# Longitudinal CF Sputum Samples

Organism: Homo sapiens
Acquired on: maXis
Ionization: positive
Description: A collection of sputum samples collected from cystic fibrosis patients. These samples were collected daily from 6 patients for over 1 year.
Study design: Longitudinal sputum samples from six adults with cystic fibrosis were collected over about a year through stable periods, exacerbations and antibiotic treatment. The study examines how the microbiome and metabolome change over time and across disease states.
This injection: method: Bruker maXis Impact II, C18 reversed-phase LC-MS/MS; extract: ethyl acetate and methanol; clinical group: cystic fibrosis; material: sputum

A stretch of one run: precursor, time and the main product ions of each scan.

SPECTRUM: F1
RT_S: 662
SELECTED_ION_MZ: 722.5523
|M/Z|Relative intensity|
|:---|:---|
|86.1053|1|
|119.0885|1|
|184.0755|59|
|185.0780|5|
|337.2659|2|
|361.2734|10|
|362.2725|3|
|364.2553|3|
|540.4705|3|
|584.5081|1|
|664.4735|2|
|719.5690|1|
|720.5842|4|
|722.5522|100|

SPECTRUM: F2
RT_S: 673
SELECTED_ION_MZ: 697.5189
|M/Z|Relative intensity|
|:---|:---|
|135.1227|7|
|146.9854|6|
|184.0747|100|
|211.2154|4|
|252.2728|4|
|253.0546|6|
|253.1420|6|
|256.2626|4|
|263.1942|5|
|264.2642|16|
|274.2192|5|
|337.2718|15|
|490.5519|6|
|502.5197|4|
|517.4660|5|
|534.4810|7|
|575.5572|5|
|638.4633|7|

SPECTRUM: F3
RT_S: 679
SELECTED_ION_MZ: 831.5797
|M/Z|Relative intensity|
|:---|:---|
|166.0983|4|
|184.0748|100|
|184.1761|4|
|185.0766|16|
|186.0822|4|
|339.2915|4|
|374.3757|4|
|389.3042|4|
|390.3091|4|
|472.3380|4|
|647.5004|6|
|771.4816|6|
|775.5283|4|
|776.6152|6|
|827.6693|7|
|828.6099|4|
|828.6844|5|
|829.6797|7|

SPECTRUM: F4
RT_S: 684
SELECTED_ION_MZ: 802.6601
|M/Z|Relative intensity|
|:---|:---|
|98.9891|3|
|125.0036|4|
|146.9853|15|
|164.0120|5|
|164.9938|3|
|184.0745|100|
|185.0767|13|
|186.0795|5|
|211.0926|3|
|325.1332|3|
|601.5162|10|
|623.4968|33|
|624.5024|3|
|661.5488|5|
|747.4902|27|
|748.4944|5|
|798.6290|6|
|800.6192|5|

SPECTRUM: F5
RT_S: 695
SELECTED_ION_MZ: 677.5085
|M/Z|Relative intensity|
|:---|:---|
|184.0759|62|
|185.0788|3|
|212.1003|4|
|247.1203|3|
|248.2055|4|
|283.2566|4|
|348.2610|3|
|401.2242|3|
|435.2943|12|
|495.2269|3|
|529.4178|3|
|572.4689|4|
|590.4710|11|
|591.4808|5|
|659.4913|4|
|663.4209|3|
|675.5390|3|
|677.5087|100|

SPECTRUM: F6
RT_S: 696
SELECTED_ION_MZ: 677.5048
|M/Z|Relative intensity|
|:---|:---|
|95.0891|2|
|184.0744|43|
|237.0535|2|
|281.0974|2|
|309.1224|2|
|361.3050|2|
|417.2645|2|
|435.2833|17|
|436.2829|2|
|453.5028|2|
|495.2802|2|
|544.4622|3|
|572.4591|3|
|590.4691|14|
|591.4722|4|
|607.3929|3|
|659.4965|3|
|677.5056|100|

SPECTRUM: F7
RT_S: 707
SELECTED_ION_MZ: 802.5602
|M/Z|Relative intensity|
|:---|:---|
|120.9658|7|
|127.1139|10|
|146.9798|17|
|184.0749|100|
|188.0794|7|
|361.2652|9|
|502.3391|8|
|603.5518|8|
|619.4810|13|
|623.4864|21|
|659.5798|7|
|723.5004|12|
|727.6254|7|
|747.4839|11|
|757.4966|7|
|784.6154|7|
|800.5663|7|
|800.6442|10|

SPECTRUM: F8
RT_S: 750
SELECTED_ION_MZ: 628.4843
|M/Z|Relative intensity|
|:---|:---|
|245.1511|10|
|252.2625|6|
|253.1605|6|
|256.2071|6|
|264.2735|11|
|269.2505|8|
|283.2650|6|
|293.1672|4|
|311.2169|5|
|349.2003|5|
|452.2355|9|
|560.4974|100|
|560.6425|5|
|561.5000|33|
|561.5764|5|
|583.4871|6|
|612.2977|6|
|626.5741|6|

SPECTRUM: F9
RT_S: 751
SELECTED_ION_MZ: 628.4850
|M/Z|Relative intensity|
|:---|:---|
|118.0888|5|
|185.1302|6|
|191.0666|7|
|195.0928|5|
|207.0954|6|
|221.1188|7|
|238.1062|5|
|239.1243|5|
|264.2701|20|
|282.2758|5|
|296.2949|6|
|391.2141|6|
|529.4821|7|
|560.4933|100|
|561.5007|32|
|561.6234|4|
|612.5956|5|
|625.6093|6|

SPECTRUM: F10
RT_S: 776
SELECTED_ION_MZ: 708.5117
|M/Z|Relative intensity|
|:---|:---|
|180.0657|6|
|184.0764|70|
|185.0790|7|
|495.2665|63|
|496.2692|21|
|497.2786|9|
|551.3271|67|
|552.3339|12|
|553.3368|9|
|607.3900|100|
|608.3920|46|
|609.4077|10|
|639.4833|6|
|639.5497|5|
|663.4548|82|
|664.4534|46|
|665.4581|5|
|705.5378|8|

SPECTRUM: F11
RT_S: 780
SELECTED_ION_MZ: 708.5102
|M/Z|Relative intensity|
|:---|:---|
|184.0765|13|
|439.2014|11|
|495.2649|50|
|496.2675|14|
|551.3266|100|
|552.3313|29|
|553.3353|5|
|607.3900|91|
|608.3927|41|
|609.3925|7|
|663.4543|87|
|664.4543|34|
|665.4615|9|

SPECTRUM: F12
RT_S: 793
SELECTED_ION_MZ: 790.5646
|M/Z|Relative intensity|
|:---|:---|
|146.9833|3|
|184.0746|100|
|185.0775|6|
|603.5334|3|
|605.5480|19|
|606.5520|8|
|607.5057|3|
|731.4992|10|
|732.4971|5|
|788.6141|4|
|790.5712|6|

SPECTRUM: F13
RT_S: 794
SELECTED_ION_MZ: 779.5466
|M/Z|Relative intensity|
|:---|:---|
|146.9854|13|
|184.0750|100|
|337.2698|20|
|361.2753|20|
|387.2825|21|
|389.3051|37|
|390.2779|12|
|591.5311|15|
|591.5721|13|
|641.5884|22|
|719.4598|23|
|720.5802|17|
|721.4880|19|
|723.4813|20|
|775.6370|27|
|776.5535|14|
|776.6351|18|
|777.5528|15|

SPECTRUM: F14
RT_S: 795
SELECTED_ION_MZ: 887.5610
|M/Z|Relative intensity|
|:---|:---|
|184.0748|79|
|185.0719|11|
|265.0082|13|
|283.0181|100|
|284.0220|17|
|301.0387|10|
|339.2924|11|
|606.5465|12|
|625.5074|16|
|627.5348|21|
|628.5362|10|
|629.5632|26|
|631.5631|11|
|769.5898|10|
|817.6025|15|
|818.5936|11|
|885.5457|20|
|887.5622|38|

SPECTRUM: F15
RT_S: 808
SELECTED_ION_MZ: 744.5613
|M/Z|Relative intensity|
|:---|:---|
|129.1054|8|
|159.0792|13|
|184.0748|100|
|186.0769|6|
|311.2484|6|
|603.5285|24|
|604.5388|13|
|605.5437|67|
|606.5505|28|
|669.0636|7|
|688.6240|6|
|719.8713|14|
|720.0475|15|
|720.2230|9|
|735.8985|7|
|741.8804|6|
|742.1793|6|
|742.5690|17|

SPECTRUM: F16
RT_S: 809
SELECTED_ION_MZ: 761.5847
|M/Z|Relative intensity|
|:---|:---|
|120.0877|9|
|166.0899|19|
|184.0739|100|
|339.2896|12|
|502.7760|9|
|577.5166|21|
|614.9431|8|
|657.1283|7|
|669.8220|8|
|713.5694|8|
|716.3640|7|
|747.7520|7|
|754.1537|7|
|757.5609|9|
|758.5739|8|
|759.5665|12|
|759.8145|8|
|761.5864|28|

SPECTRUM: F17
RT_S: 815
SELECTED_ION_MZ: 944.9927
|M/Z|Relative intensity|
|:---|:---|
|121.1148|26|
|170.9454|30|
|193.0936|29|
|361.1841|34|
|366.1411|34|
|390.7961|32|
|436.2200|30|
|703.6256|27|
|715.2200|31|
|729.3037|39|
|739.9081|37|
|779.9277|28|
|791.0512|30|
|803.9556|28|
|814.1091|43|
|850.6577|29|
|853.5714|31|
|944.9888|100|
